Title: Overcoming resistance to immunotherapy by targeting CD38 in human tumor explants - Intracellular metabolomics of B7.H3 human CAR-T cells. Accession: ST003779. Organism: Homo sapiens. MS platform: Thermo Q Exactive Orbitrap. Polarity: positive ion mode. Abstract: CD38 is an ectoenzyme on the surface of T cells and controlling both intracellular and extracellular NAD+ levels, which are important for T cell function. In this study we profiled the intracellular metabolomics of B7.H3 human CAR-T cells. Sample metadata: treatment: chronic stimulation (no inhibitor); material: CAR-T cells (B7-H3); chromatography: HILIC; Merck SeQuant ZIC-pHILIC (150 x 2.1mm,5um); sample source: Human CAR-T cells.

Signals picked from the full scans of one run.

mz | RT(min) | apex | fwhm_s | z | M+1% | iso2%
192.116 | 7.61 | 4.3e5 | 13 | - | - | -
153.090 | 7.61 | 2.7e5 | 9 | - | - | -
256.129 | 7.61 | 2.6e5 | 41 | - | - | -
140.082 | 7.63 | 1.0e6 | 23 | - | - | -
119.049 | 7.63 | 8.2e5 | 14 | - | - | -
118.065 | 7.63 | 6.3e5 | 20 | - | - | -
444.151 | 7.63 | 3.8e5 | 14 | - | - | -
154.061 | 7.63 | 3.7e5 | 12 | - | - | -
193.109 | 7.63 | 3.5e5 | 39 | - | - | -
86.097 | 7.63 | 3.2e5 | 56 | - | - | -
285.058 | 7.65 | 2.3e6 | 21 | 1 | 13 | -
454.178 | 7.65 | 1.7e6 | 12 | 1 | 17 | -
169.061 | 7.65 | 1.5e6 | 19 | - | - | -
144.097 | 7.65 | 1.1e6 | 14 | - | - | -
112.087 | 7.65 | 1.0e6 | 25 | - | - | -
147.044 | 7.65 | 8.6e5 | 13 | - | - | -
150.076 | 7.65 | 8.6e5 | 20 | - | - | -
132.066 | 7.65 | 6.9e5 | 25 | - | - | -
230.066 | 7.65 | 6.2e5 | 17 | - | - | -
111.092 | 7.65 | 5.4e5 | 16 | - | - | -
126.103 | 7.65 | 5.4e5 | 5 | - | - | -
289.073 | 7.65 | 4.8e5 | 22 | - | - | -
227.055 | 7.65 | 4.5e5 | 21 | - | - | -
194.113 | 7.65 | 4.5e5 | 9 | - | - | -
137.082 | 7.65 | 3.8e5 | 14 | - | - | -
197.045 | 7.65 | 3.8e5 | 20 | - | - | -
256.200 | 7.65 | 3.7e5 | 10 | - | - | -
261.061 | 7.65 | 3.3e5 | 25 | - | - | -
170.129 | 7.67 | 1.9e6 | 25 | 1 | 9 | -
303.083 | 7.67 | 1.3e6 | 17 | 1 | 15 | -
229.155 | 7.67 | 1.2e6 | 14 | - | - | -
182.093 | 7.67 | 6.4e5 | 24 | - | - | -
129.092 | 7.67 | 5.8e5 | 15 | - | - | -
188.075 | 7.67 | 5.4e5 | 16 | - | - | -
366.140 | 7.67 | 5.1e5 | 20 | - | - | -
265.081 | 7.67 | 4.8e5 | 20 | - | - | -
187.144 | 7.67 | 3.7e5 | 201 | - | - | -
295.140 | 7.67 | 2.9e5 | 41 | - | - | -
400.245 | 7.67 | 2.8e5 | 20 | - | - | -
389.032 | 7.67 | 2.6e5 | 20 | - | - | -
366.054 | 7.69 | 3.8e5 | 25 | - | - | -
190.051 | 7.69 | 3.3e5 | 68 | - | - | -
233.135 | 7.69 | 2.8e5 | 13 | - | - | -
293.061 | 7.69 | 2.6e5 | 8 | - | - | -
172.061 | 7.71 | 6.4e5 | 23 | - | - | -
319.064 | 7.71 | 3.7e5 | 19 | - | - | -
301.053 | 7.71 | 3.1e5 | 25 | - | - | -
153.066 | 7.72 | 1.2e6 | 15 | - | - | -
344.134 | 7.72 | 6.3e5 | 14 | - | - | -
128.071 | 7.72 | 5.7e5 | 16 | - | - | -
404.149 | 7.72 | 3.1e5 | 19 | - | - | -
137.071 | 7.74 | 2.1e6 | 29 | 1 | 8 | -
123.041 | 7.74 | 6.0e5 | 66 | - | - | -
107.061 | 7.74 | 2.9e5 | 31 | - | - | -
206.103 | 7.76 | 1.7e6 | 19 | - | - | -
377.119 | 7.76 | 3.8e5 | 17 | - | - | -
230.027 | 7.76 | 3.4e5 | 27 | - | - | -
338.146 | 7.76 | 3.2e5 | 37 | - | - | -
328.124 | 7.78 | 4.5e5 | 16 | - | - | -
194.085 | 7.80 | 1.1e6 | 97 | - | - | -
86.060 | 7.80 | 6.7e5 | 68 | - | - | -
294.082 | 7.80 | 3.6e5 | 12 | - | - | -
299.086 | 7.80 | 3.4e5 | 20 | - | - | -
285.120 | 7.82 | 7.9e5 | 20 | - | - | -
201.051 | 7.82 | 6.5e5 | 19 | - | - | -
153.114 | 7.82 | 4.4e5 | 19 | - | - | -
136.062 | 7.82 | 3.6e5 | 69 | - | - | -
102.092 | 7.82 | 3.3e5 | 15 | - | - | -
90.092 | 7.82 | 3.1e5 | 44 | - | - | -
274.140 | 7.84 | 1.0e6 | 16 | 1 | 18 | -
302.135 | 7.84 | 4.7e5 | 32 | - | - | -
338.099 | 7.84 | 3.7e5 | 24 | - | - | -
163.110 | 7.86 | 8.8e5 | 13 | - | - | -
200.056 | 7.86 | 5.1e5 | 79 | - | - | -
390.104 | 7.86 | 3.2e5 | 34 | - | - | -
257.027 | 7.88 | 9.5e5 | 13 | - | - | -
162.057 | 7.88 | 5.3e5 | 12 | - | - | -
162.124 | 7.88 | 3.5e5 | 10 | - | - | -
236.014 | 7.90 | 2.4e6 | 31 | - | - | -
141.066 | 7.90 | 1.7e6 | 29 | - | - | -
162.118 | 7.90 | 1.3e6 | 14 | - | - | -
339.130 | 7.90 | 1.1e6 | 44 | - | - | -
263.124 | 7.90 | 9.3e5 | 14 | - | - | -
209.060 | 7.90 | 8.4e5 | 14 | - | - | -
274.116 | 7.90 | 6.3e5 | 15 | - | - | -
251.988 | 7.90 | 5.9e5 | 29 | - | - | -
231.061 | 7.90 | 4.9e5 | 16 | - | - | -
379.121 | 7.90 | 3.4e5 | 10 | - | - | -
251.096 | 7.90 | 3.2e5 | 25 | - | - | -
485.192 | 7.94 | 3.9e5 | 19 | - | - | -
172.024 | 7.96 | 3.4e5 | 21 | - | - | -
222.098 | 7.98 | 5.4e5 | 29 | - | - | -
318.130 | 7.98 | 4.1e5 | 15 | - | - | -
296.086 | 8.00 | 7.5e5 | 20 | - | - | -
254.114 | 8.00 | 4.8e5 | 29 | - | - | -
449.040 | 8.00 | 4.2e5 | 24 | - | - | -
319.114 | 8.00 | 3.5e5 | 32 | - | - | -
306.082 | 8.00 | 2.9e5 | 17 | - | - | -
273.120 | 8.01 | 7.9e5 | 35 | - | - | -
275.101 | 8.01 | 6.6e5 | 20 | - | - | -
186.096 | 8.01 | 4.1e5 | 28 | - | - | -
178.123 | 8.01 | 4.0e5 | 60 | - | - | -
105.074 | 8.01 | 3.4e5 | 56 | - | - | -
240.108 | 8.01 | 3.3e5 | 9 | - | - | -
173.137 | 8.01 | 2.9e5 | 65 | - | - | -
272.125 | 8.01 | 2.9e5 | 43 | - | - | -
157.033 | 8.01 | 2.7e5 | 14 | - | - | -
202.071 | 8.03 | 1.5e6 | 17 | - | - | -
207.098 | 8.03 | 9.7e5 | 14 | - | - | -
218.114 | 8.03 | 4.3e5 | 25 | - | - | -
277.090 | 8.03 | 3.3e5 | 13 | - | - | -
235.081 | 8.03 | 3.0e5 | 58 | - | - | -
329.062 | 8.05 | 2.0e6 | 10 | 1 | 14 | -
234.097 | 8.05 | 6.7e5 | 79 | - | - | -
292.114 | 8.05 | 4.6e5 | 15 | - | - | -
192.087 | 8.05 | 4.5e5 | 15 | - | - | -
270.045 | 8.05 | 2.7e5 | 13 | - | - | -
248.124 | 8.07 | 1.0e6 | 42 | - | - | -
276.119 | 8.07 | 8.6e5 | 14 | - | - | -
230.085 | 8.07 | 6.5e5 | 13 | - | - | -
351.044 | 8.09 | 7.7e5 | 10 | - | - | -
211.012 | 8.09 | 6.1e5 | 12 | - | - | -
385.128 | 8.09 | 4.6e5 | 12 | - | - | -
188.053 | 8.09 | 3.1e5 | 10 | - | - | -
277.041 | 8.09 | 2.8e5 | 32 | - | - | -
304.150 | 8.09 | 2.8e5 | 15 | - | - | -
261.121 | 8.11 | 4.4e5 | 65 | - | - | -
290.098 | 8.11 | 4.3e5 | 13 | - | - | -
249.108 | 8.13 | 2.1e6 | 49 | 1 | 11 | -
233.113 | 8.13 | 1.8e6 | 34 | 1 | 11 | -
226.083 | 8.13 | 3.6e5 | 37 | - | - | -
198.089 | 8.15 | 1.9e6 | 10 | - | - | -
148.097 | 8.15 | 4.3e5 | 19 | - | - | -
192.077 | 8.15 | 4.3e5 | 20 | - | - | -
186.088 | 8.15 | 3.2e5 | 16 | - | - | -
164.067 | 8.15 | 2.8e5 | 67 | - | - | -
106.086 | 8.19 | 2.0e6 | 22 | - | - | -
245.077 | 8.19 | 1.3e6 | 19 | - | - | -
159.077 | 8.19 | 1.1e6 | 16 | - | - | -
950.824 | 8.19 | 5.6e5 | 17 | - | - | -
300.119 | 8.19 | 2.7e5 | 46 | - | - | -
376.135 | 8.21 | 1.4e6 | 28 | 1 | 18 | -
149.027 | 8.21 | 1.4e6 | 10 | - | - | -
267.109 | 8.21 | 5.6e5 | 12 | - | - | -
171.064 | 8.23 | 1.6e6 | 12 | - | - | -
174.063 | 8.23 | 1.5e6 | 12 | - | - | -
244.129 | 8.23 | 3.0e5 | 15 | - | - | -
419.164 | 8.23 | 2.9e5 | 12 | - | - | -
170.129 | 8.25 | 2.2e6 | 19 | - | - | -
950.601 | 8.25 | 4.4e5 | 12 | 3 | 101 | -
171.070 | 8.25 | 2.7e5 | 9 | - | - | -
158.093 | 8.27 | 7.0e5 | 15 | - | - | -
194.049 | 8.27 | 5.6e5 | 9 | - | - | -
504.213 | 8.27 | 3.9e5 | 10 | - | - | -
77.027 | 8.27 | 3.2e5 | 12 | - | - | -
107.066 | 8.27 | 3.1e5 | 9 | - | - | -
163.072 | 8.28 | 9.8e5 | 14 | - | - | -
194.118 | 8.28 | 9.3e5 | 201 | - | - | -
158.056 | 8.28 | 8.5e5 | 13 | - | - | -
152.048 | 8.28 | 8.1e5 | 241 | - | - | -
153.103 | 8.28 | 7.2e5 | 16 | - | - | -
123.055 | 8.28 | 6.3e5 | 73 | - | - | -
271.093 | 8.28 | 6.1e5 | 17 | - | - | -
376.086 | 8.28 | 4.3e5 | 22 | - | - | -
139.018 | 8.28 | 3.1e5 | 68 | - | - | -
286.104 | 8.30 | 1.2e6 | 20 | - | - | -
139.050 | 8.30 | 8.2e5 | 12 | - | - | -
247.129 | 8.30 | 7.1e5 | 13 | - | - | -
307.040 | 8.30 | 4.9e5 | 8 | - | - | -
291.119 | 8.30 | 3.9e5 | 34 | - | - | -
318.080 | 8.30 | 3.1e5 | 21 | - | - | -
209.004 | 8.32 | 8.9e5 | 20 | - | - | -
237.108 | 8.32 | 8.2e5 | 20 | - | - | -
269.077 | 8.32 | 6.8e5 | 19 | - | - | -
121.040 | 8.32 | 4.8e5 | 12 | - | - | -
151.051 | 8.32 | 3.2e5 | 12 | - | - | -
250.092 | 8.34 | 2.4e6 | 57 | - | - | -
169.061 | 8.34 | 1.2e6 | 13 | - | - | -
250.051 | 8.34 | 5.6e5 | 62 | - | - | -
211.108 | 8.34 | 5.6e5 | 22 | - | - | -
177.088 | 8.34 | 3.7e5 | 15 | - | - | -
951.157 | 8.34 | 3.2e5 | 29 | - | - | -
216.051 | 8.34 | 2.7e5 | 23 | - | - | -
296.098 | 8.36 | 1.8e6 | 15 | - | - | -
244.093 | 8.36 | 1.2e6 | 16 | - | - | -
204.087 | 8.36 | 7.2e5 | 14 | - | - | -
279.059 | 8.36 | 4.6e5 | 12 | - | - | -
950.711 | 8.36 | 4.3e5 | 22 | 3 | 93 | -
205.068 | 8.38 | 7.3e5 | 12 | - | - | -
354.103 | 8.38 | 5.0e5 | 25 | - | - | -
386.120 | 8.38 | 3.6e5 | 28 | - | - | -
321.093 | 8.40 | 9.0e5 | 28 | - | - | -
269.040 | 8.40 | 8.8e5 | 10 | - | - | -
196.061 | 8.40 | 5.3e5 | 15 | - | - | -
235.093 | 8.40 | 5.2e5 | 15 | - | - | -
160.061 | 8.40 | 4.4e5 | 14 | - | - | -
228.098 | 8.42 | 8.3e5 | 16 | - | - | -
211.019 | 8.42 | 7.5e5 | 10 | - | - | -
305.098 | 8.42 | 6.8e5 | 22 | - | - | -
378.115 | 8.42 | 5.1e5 | 9 | - | - | -
